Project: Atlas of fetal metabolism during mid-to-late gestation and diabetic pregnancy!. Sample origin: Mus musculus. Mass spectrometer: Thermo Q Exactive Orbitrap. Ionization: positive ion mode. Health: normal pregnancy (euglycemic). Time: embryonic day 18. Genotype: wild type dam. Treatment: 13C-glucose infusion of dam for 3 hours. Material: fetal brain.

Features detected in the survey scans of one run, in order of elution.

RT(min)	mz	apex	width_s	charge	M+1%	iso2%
3.87	158.096	1.7e4	48	-	-	-
3.87	147.084	1.7e4	29	-	-	-
3.87	124.039	1.1e4	26	-	-	-
3.92	166.142	1.5e5	16	-	-	-
3.92	385.195	1.3e5	26	1	20	-
3.92	325.153	1.1e5	32	-	-	-
3.92	355.092	5.3e4	23	-	-	-
3.92	212.108	4.3e4	64	-	-	-
3.92	333.110	4.0e4	19	-	-	-
3.92	165.113	3.4e4	274	-	-	-
3.92	114.098	3.3e4	16	-	-	-
3.92	253.092	3.0e4	38	-	-	-
3.92	114.063	2.9e4	19	-	-	-
3.92	294.153	2.5e4	32	-	-	-
3.92	279.131	2.0e4	26	-	-	-
3.92	152.056	1.9e4	32	-	-	-
3.92	171.099	1.6e4	32	-	-	-
3.92	278.186	1.5e4	26	-	-	-
3.92	142.063	1.5e4	13	-	-	-
3.92	377.159	1.5e4	22	-	-	-
3.92	410.172	1.4e4	16	-	-	-
3.92	172.109	1.3e4	45	-	-	-
3.92	424.184	1.2e4	29	-	-	-
3.92	174.127	1.2e4	58	-	-	-
3.97	228.231	1.6e5	45	1	18	-
3.97	404.216	1.2e5	22	1	25	13
3.97	331.164	1.1e5	16	1	30	-
3.97	212.084	1.1e5	115	-	-	-
3.97	188.067	1.0e5	19	-	-	-
3.97	167.083	1.0e5	26	-	-	-
3.97	210.050	9.4e4	29	-	-	-
3.97	103.054	7.9e4	22	-	-	-
3.97	149.059	7.4e4	26	-	-	-
3.97	209.068	7.4e4	83	-	-	-
3.97	118.065	5.4e4	22	-	-	-
3.97	336.191	4.9e4	26	-	-	-
3.97	190.086	4.7e4	26	-	-	-
3.97	413.122	4.7e4	42	-	-	-
3.97	212.137	4.5e4	19	-	-	-
3.97	149.080	4.3e4	35	-	-	-
3.97	207.112	3.6e4	22	-	-	-
3.97	114.062	3.5e4	26	-	-	-
3.97	421.136	3.0e4	29	-	-	-
3.97	77.038	2.4e4	16	-	-	-
3.97	548.295	2.3e4	23	-	-	-
3.97	326.144	2.3e4	38	-	-	-
3.97	262.192	2.2e4	35	-	-	-
3.97	447.356	2.2e4	16	-	-	-
3.97	244.063	2.2e4	22	-	-	-
3.97	383.179	2.1e4	16	-	-	-
3.97	346.130	2.0e4	16	-	-	-
3.97	107.049	1.9e4	19	-	-	-
3.97	374.104	1.8e4	39	-	-	-
3.97	180.032	1.6e4	13	-	-	-
3.97	113.060	1.5e4	42	-	-	-
3.97	269.148	1.4e4	23	-	-	-
3.97	122.060	1.1e4	51	-	-	-
3.97	318.154	1.0e4	35	-	-	-
4.03	166.061	1.7e5	22	-	-	-
4.03	166.030	1.3e5	13	1	11	-
4.03	181.052	1.1e5	32	-	-	-
4.03	212.086	9.7e4	45	-	-	-
4.03	212.105	9.2e4	55	-	-	-
4.03	212.062	9.0e4	48	-	-	-
4.03	166.057	6.1e4	22	-	-	-
4.03	170.092	5.3e4	35	-	-	-
4.03	138.054	5.2e4	35	-	-	-
4.03	131.049	4.7e4	22	-	-	-
4.03	166.097	3.8e4	35	-	-	-
4.03	248.063	3.2e4	29	-	-	-
4.03	380.190	2.8e4	210	-	-	-
4.03	472.179	2.5e4	13	-	-	-
4.03	437.168	2.4e4	29	-	-	-
4.03	320.095	2.4e4	42	-	-	-
4.03	283.139	2.2e4	38	-	-	-
4.03	339.140	2.2e4	23	-	-	-
4.03	95.061	1.9e4	74	-	-	-
4.03	394.188	1.8e4	96	-	-	-
4.03	541.145	1.8e4	26	-	-	-
4.03	201.123	1.8e4	48	-	-	-
4.03	254.122	1.7e4	26	-	-	-
4.03	317.153	1.4e4	87	-	-	-
4.03	318.190	1.4e4	32	-	-	-
4.03	235.074	1.2e4	22	-	-	-
4.03	193.090	1.2e4	42	-	-	-
4.03	184.057	1.2e4	23	-	-	-
4.03	104.042	1.1e4	26	-	-	-
4.03	231.133	1.1e4	23	-	-	-
4.08	212.127	8.0e4	77	-	-	-
4.08	382.199	7.8e4	108	1	17	-
4.08	322.105	7.7e4	32	-	-	-
4.08	166.059	6.3e4	23	-	-	-
4.08	352.122	3.2e4	35	-	-	-
4.08	274.175	2.8e4	112	-	-	-
4.08	271.139	2.7e4	35	-	-	-
4.08	301.138	1.9e4	26	-	-	-
4.08	215.102	1.9e4	112	-	-	-
4.14	184.117	5.8e4	29	-	-	-
4.14	212.131	4.7e4	16	-	-	-
4.14	166.102	4.0e4	19	-	-	-
4.14	176.091	4.0e4	125	-	-	-
4.14	189.073	3.2e4	29	-	-	-
4.14	237.195	3.1e4	286	-	-	-
4.14	329.083	2.9e4	32	-	-	-
4.14	113.035	2.2e4	26	-	-	-
4.14	116.062	2.2e4	38	-	-	-
4.14	232.128	1.9e4	42	-	-	-
4.14	212.121	1.5e4	26	-	-	-
4.14	145.068	1.5e4	51	-	-	-
4.19	154.107	1.6e5	22	-	-	-
4.19	478.145	7.5e4	35	1	20	-
4.19	330.058	6.6e4	39	-	-	-
4.19	227.138	5.9e4	42	-	-	-
4.19	212.116	4.2e4	26	-	-	-
4.19	269.073	3.9e4	35	-	-	-
4.19	245.076	2.8e4	29	-	-	-
4.19	344.087	2.5e4	29	-	-	-
4.19	247.091	2.4e4	29	-	-	-
4.19	139.097	2.3e4	16	-	-	-
4.19	258.080	1.9e4	19	-	-	-
4.19	415.209	1.8e4	83	-	-	-
4.19	164.074	1.7e4	29	-	-	-
4.19	256.058	1.6e4	13	-	-	-
4.24	158.081	5.6e4	169	-	-	-
4.24	250.104	5.2e4	16	-	-	-
4.24	119.070	4.1e4	26	-	-	-
4.24	480.161	4.1e4	36	-	-	-
4.24	196.016	2.5e4	51	-	-	-
4.24	164.037	2.0e4	48	-	-	-
4.24	194.047	1.7e4	22	-	-	-
4.24	159.062	1.6e4	35	-	-	-
4.24	122.081	1.4e4	89	-	-	-
4.24	178.086	1.4e4	23	-	-	-
4.24	319.139	1.3e4	16	-	-	-
4.24	134.081	1.2e4	32	-	-	-
4.24	107.070	1.2e4	35	-	-	-
4.29	148.096	1.1e5	29	-	-	-
4.29	299.162	2.8e4	13	-	-	-
4.29	255.133	1.5e4	16	-	-	-
4.29	110.071	1.3e4	19	-	-	-
4.35	132.061	1.2e5	13	-	-	-
4.35	212.105	9.7e4	26	-	-	-
4.35	233.112	3.8e4	41	-	-	-
4.35	129.102	3.7e4	19	-	-	-
4.35	188.091	3.6e4	54	-	-	-
4.35	275.159	2.9e4	19	-	-	-
4.35	154.072	2.6e4	26	-	-	-
4.35	212.179	2.4e4	55	-	-	-
4.35	362.084	2.1e4	42	-	-	-
4.35	273.083	2.0e4	23	-	-	-
4.35	438.195	2.0e4	16	-	-	-
4.35	268.174	1.9e4	16	-	-	-
4.35	201.086	1.3e4	19	-	-	-
4.35	217.154	1.2e4	19	-	-	-
4.40	200.237	1.3e5	38	1	11	-
4.40	132.143	1.2e5	16	-	-	-
4.40	138.043	1.0e5	32	-	-	-
4.40	212.111	6.9e4	23	-	-	-
4.40	307.150	5.8e4	35	-	-	-
4.40	186.087	5.3e4	35	-	-	-
4.40	345.129	4.9e4	22	-	-	-
4.40	168.076	4.5e4	32	-	-	-
4.40	132.091	4.4e4	35	-	-	-
4.40	137.040	4.2e4	16	-	-	-
4.40	364.135	3.5e4	26	-	-	-
4.40	128.070	2.9e4	118	-	-	-
4.40	350.143	2.7e4	29	-	-	-
4.40	601.332	2.4e4	45	-	-	-
4.40	292.101	2.2e4	32	-	-	-
4.40	137.088	2.1e4	32	-	-	-
4.40	413.372	2.1e4	23	-	-	-
4.40	200.127	1.9e4	77	-	-	-
4.40	269.136	1.9e4	35	-	-	-
4.40	298.185	1.5e4	13	-	-	-
4.46	175.001	1.8e5	35	1	9	-
4.46	193.094	1.7e5	80	-	-	-
4.46	222.107	1.6e5	29	1	18	17
4.46	231.073	1.3e5	29	-	-	-
4.46	295.065	1.2e5	29	1	15	-
4.46	267.133	1.1e5	38	-	-	-
4.46	133.099	1.1e5	42	-	-	-
4.46	192.065	1.0e5	25	-	-	-
4.46	350.190	7.3e4	25	1	29	26
4.46	198.087	6.2e4	32	-	-	-
4.46	324.128	6.1e4	41	-	-	-
4.46	161.092	4.8e4	26	-	-	-
4.46	173.128	4.7e4	54	-	-	-
4.46	176.065	4.1e4	29	-	-	-
4.46	258.094	3.6e4	32	-	-	-
4.46	136.075	3.3e4	35	-	-	-
4.46	455.221	3.2e4	25	-	-	-
4.46	207.105	3.0e4	35	-	-	-
4.46	157.060	2.8e4	26	-	-	-
4.46	409.067	2.7e4	25	-	-	-
4.46	200.054	2.6e4	32	-	-	-
4.46	326.180	2.2e4	22	-	-	-
4.46	243.169	2.1e4	35	-	-	-
4.46	169.133	2.0e4	131	-	-	-
4.46	311.039	1.6e4	16	-	-	-
4.46	439.183	1.6e4	22	-	-	-
4.46	387.085	1.4e4	13	-	-	-
4.51	204.114	1.7e5	32	-	-	-
4.51	165.086	1.7e5	25	-	-	-
4.51	241.078	1.5e5	29	1	23	26
4.51	204.131	1.3e5	35	-	-	-
4.51	76.076	1.2e5	29	-	-	-
4.51	116.070	8.4e4	32	-	-	-
4.51	184.057	5.5e4	25	-	-	-
4.51	420.178	4.3e4	32	-	-	-
4.51	132.094	3.9e4	32	-	-	-
4.51	197.078	3.9e4	16	-	-	-
4.51	346.109	3.5e4	35	-	-	-
4.51	373.162	3.5e4	25	-	-	-
4.51	342.310	3.3e4	25	-	-	-
4.51	152.070	3.1e4	25	-	-	-
4.51	137.064	2.7e4	35	-	-	-
4.51	307.092	2.7e4	19	-	-	-
4.51	274.091	2.3e4	29	-	-	-
4.51	257.052	2.2e4	29	-	-	-
4.51	100.112	1.9e4	112	-	-	-
4.51	132.223	1.7e4	35	-	-	-
4.51	147.056	1.5e4	22	-	-	-
4.57	132.086	1.8e5	16	-	-	-
4.57	132.061	1.7e5	16	1	9	-
4.57	132.119	1.4e5	35	1	9	-
4.57	190.082	7.1e4	22	-	-	-
4.57	205.120	7.1e4	22	-	-	-
4.57	85.028	6.5e4	16	-	-	-
4.57	132.108	6.3e4	29	-	-	-
4.57	87.100	5.4e4	35	-	-	-
4.57	200.175	5.3e4	19	-	-	-
4.57	370.114	3.9e4	35	-	-	-
4.57	300.120	3.1e4	39	-	-	-
4.57	353.200	2.3e4	16	-	-	-
4.57	319.053	2.0e4	12	-	-	-
4.57	377.116	2.0e4	22	-	-	-
4.57	74.097	1.7e4	90	-	-	-
4.62	370.232	1.7e5	42	1	20	-
4.62	132.106	1.2e5	38	-	-	-
4.62	102.066	6.4e4	29	-	-	-
4.62	145.049	6.2e4	35	-	-	-
4.62	244.089	4.5e4	35	-	-	-
4.62	206.161	4.3e4	29	-	-	-
4.62	160.031	4.0e4	35	-	-	-
4.62	132.112	3.9e4	35	-	-	-
4.62	122.069	3.6e4	22	-	-	-
4.62	206.051	3.2e4	22	-	-	-
4.67	130.050	1.8e5	44	1	17	26
4.67	204.132	1.8e5	29	-	-	-
4.67	132.118	1.8e5	39	1	7	-
4.67	187.107	1.1e5	35	-	-	-
4.67	204.087	1.0e5	22	1	17	-
4.67	204.109	7.4e4	29	-	-	-
4.67	133.107	6.5e4	42	-	-	-
4.67	164.091	5.9e4	41	-	-	-
4.67	174.112	4.8e4	41	-	-	-
4.67	206.139	4.8e4	29	-	-	-
4.67	206.208	2.7e4	19	-	-	-
4.67	204.096	2.7e4	25	-	-	-
4.67	204.102	2.3e4	32	-	-	-
4.67	117.139	2.2e4	16	-	-	-
4.67	210.078	2.0e4	29	-	-	-
4.67	446.166	1.9e4	70	-	-	-
4.67	155.106	1.9e4	73	-	-	-
4.67	100.112	1.5e4	16	-	-	-
4.72	132.084	1.8e5	13	-	-	-
4.72	132.142	1.7e5	19	-	-	-
4.72	211.068	1.6e5	25	-	-	-
4.72	118.081	1.6e5	22	-	-	-
4.72	204.091	1.5e5	38	1	12	-
4.72	118.099	1.4e5	16	-	-	-
4.72	204.153	1.4e5	29	1	22	-
4.72	204.200	1.1e5	19	-	-	-
4.72	320.180	9.6e4	25	-	-	-
4.72	85.028	7.5e4	13	-	-	-
4.72	150.076	5.6e4	25	-	-	-
4.72	413.140	5.6e4	32	-	-	-
4.72	514.310	5.6e4	35	1	40	-
4.72	204.161	5.1e4	22	-	-	-
4.72	186.112	4.5e4	38	-	-	-
4.72	204.138	3.8e4	29	-	-	-
4.72	321.041	2.8e4	25	-	-	-
4.72	191.102	2.7e4	35	-	-	-
4.72	127.123	2.6e4	19	-	-	-
4.72	452.166	1.6e4	22	-	-	-
4.78	118.051	1.0e5	16	-	-	-
4.78	204.158	5.6e4	25	-	-	-
4.78	204.042	5.3e4	19	-	-	-
4.78	427.106	5.1e4	16	-	-	-
4.78	134.108	5.0e4	42	-	-	-
4.78	213.075	3.7e4	22	-	-	-
4.78	214.126	2.8e4	67	-	-	-
4.78	171.116	1.9e4	35	-	-	-
4.78	231.143	1.9e4	157	-	-	-
4.78	388.133	1.8e4	29	-	-	-
4.78	299.170	1.3e4	19	-	-	-
4.83	150.079	1.5e5	22	-	-	-
4.83	150.039	1.5e5	29	-	-	-
4.83	150.106	1.4e5	22	1	15	-
4.83	400.181	1.1e5	29	-	-	-
4.83	217.117	6.3e4	35	-	-	-
4.83	194.022	6.2e4	22	-	-	-
4.83	172.060	5.3e4	35	-	-	-
4.83	132.109	4.2e4	45	-	-	-
4.83	132.115	3.8e4	16	-	-	-
4.83	227.042	3.0e4	19	-	-	-
4.83	204.148	2.7e4	19	-	-	-
4.83	471.204	2.2e4	26	-	-	-
4.83	339.620	1.8e4	67	-	-	-
4.83	198.123	1.8e4	90	-	-	-
4.83	217.063	1.8e4	29	-	-	-
4.83	194.098	1.6e4	61	-	-	-
4.88	151.057	1.5e5	29	-	-	-
4.88	119.083	1.5e5	32	-	-	-
4.88	202.118	8.5e4	38	-	-	-
4.88	151.055	7.6e4	26	-	-	-
4.88	388.188	5.8e4	29	-	-	-
4.88	338.136	5.6e4	22	-	-	-
4.88	235.164	4.8e4	19	-	-	-
4.88	176.139	3.9e4	26	-	-	-
4.88	332.095	3.4e4	25	-	-	-
4.88	151.086	2.0e4	138	-	-	-
4.88	184.063	1.9e4	35	-	-	-
4.88	159.076	1.8e4	169	-	-	-
4.88	215.163	1.7e4	79	-	-	-
4.88	107.070	1.2e4	19	-	-	-
4.88	115.075	1.1e4	22	-	-	-
4.94	213.122	1.7e5	80	-	-	-
4.94	150.037	1.7e5	19	-	-	-
4.94	150.064	1.5e5	26	-	-	-
4.94	418.137	1.5e5	26	1	20	-
4.94	118.068	1.2e5	29	-	-	-
4.94	445.163	1.2e5	83	-	-	-
4.94	423.181	8.4e4	230	-	-	-
4.94	502.156	7.2e4	26	1	26	-
4.94	150.032	6.4e4	22	-	-	-
4.94	102.055	6.1e4	32	-	-	-
4.94	341.134	5.2e4	29	-	-	-
4.94	559.148	4.7e4	19	-	-	-
4.94	150.083	4.5e4	26	-	-	-
4.94	227.063	4.4e4	29	-	-	-
4.94	354.146	2.4e4	19	-	-	-
4.94	480.174	2.3e4	22	-	-	-
4.94	272.097	2.3e4	29	-	-	-
4.94	236.112	2.2e4	179	-	-	-
4.94	212.148	1.9e4	95	-	-	-
4.94	74.024	1.8e4	41	-	-	-
4.99	150.010	1.4e5	22	-	-	-
4.99	119.016	1.1e5	25	-	-	-
4.99	150.046	3.6e4	29	-	-	-
4.99	439.192	3.6e4	19	-	-	-
4.99	252.162	3.2e4	26	-	-	-
4.99	495.158	2.9e4	16	-	-	-
4.99	293.152	2.7e4	19	-	-	-
4.99	310.175	2.7e4	41	-	-	-
4.99	129.066	2.2e4	70	-	-	-
4.99	141.113	2.2e4	124	-	-	-
4.99	99.055	1.9e4	217	-	-	-
4.99	270.083	1.8e4	25	-	-	-
4.99	188.001	1.5e4	16	-	-	-
4.99	174.076	1.4e4	38	-	-	-
5.04	243.052	1.7e5	22	1	13	-
5.04	118.102	1.5e5	22	-	-	-
5.04	144.080	1.2e5	28	-	-	-
5.04	118.121	1.0e5	38	-	-	-
5.04	136.042	8.7e4	25	-	-	-
5.04	118.104	8.1e4	22	-	-	-
5.04	249.060	5.6e4	25	-	-	-
5.04	150.108	5.4e4	16	-	-	-
5.04	170.059	5.3e4	28	-	-	-
5.04	205.018	4.8e4	22	-	-	-
5.04	205.064	4.7e4	28	-	-	-
5.04	201.086	3.7e4	29	-	-	-
5.04	170.969	3.7e4	22	-	-	-
5.04	431.167	3.2e4	12	-	-	-
5.04	168.068	3.2e4	223	-	-	-
5.04	132.143	3.0e4	25	-	-	-
5.04	106.050	2.7e4	22	-	-	-
5.04	382.056	1.7e4	12	-	-	-
5.04	188.042	1.6e4	19	-	-	-
5.04	532.266	1.6e4	22	-	-	-
5.09	159.091	9.1e4	32	-	-	-
5.09	375.201	6.6e4	28	-	-	-
5.09	191.054	5.9e4	25	-	-	-
5.09	218.113	5.8e4	54	-	-	-
5.09	118.106	3.9e4	19	-	-	-
5.09	443.227	3.3e4	25	-	-	-
5.09	270.144	2.5e4	61	-	-	-
5.09	230.157	1.8e4	25	-	-	-
5.09	118.108	1.8e4	16	-	-	-
5.09	235.092	1.8e4	16	-	-	-
5.09	160.075	1.4e4	13	-	-	-
5.15	118.094	7.5e4	32	-	-	-
5.15	118.065	5.1e4	32	-	-	-
5.15	227.113	3.2e4	44	-	-	-
5.15	138.060	2.6e4	25	-	-	-
5.15	406.180	2.6e4	38	-	-	-
5.15	130.064	2.5e4	25	-	-	-
5.15	118.188	2.4e4	29	-	-	-
5.15	100.112	2.2e4	54	-	-	-
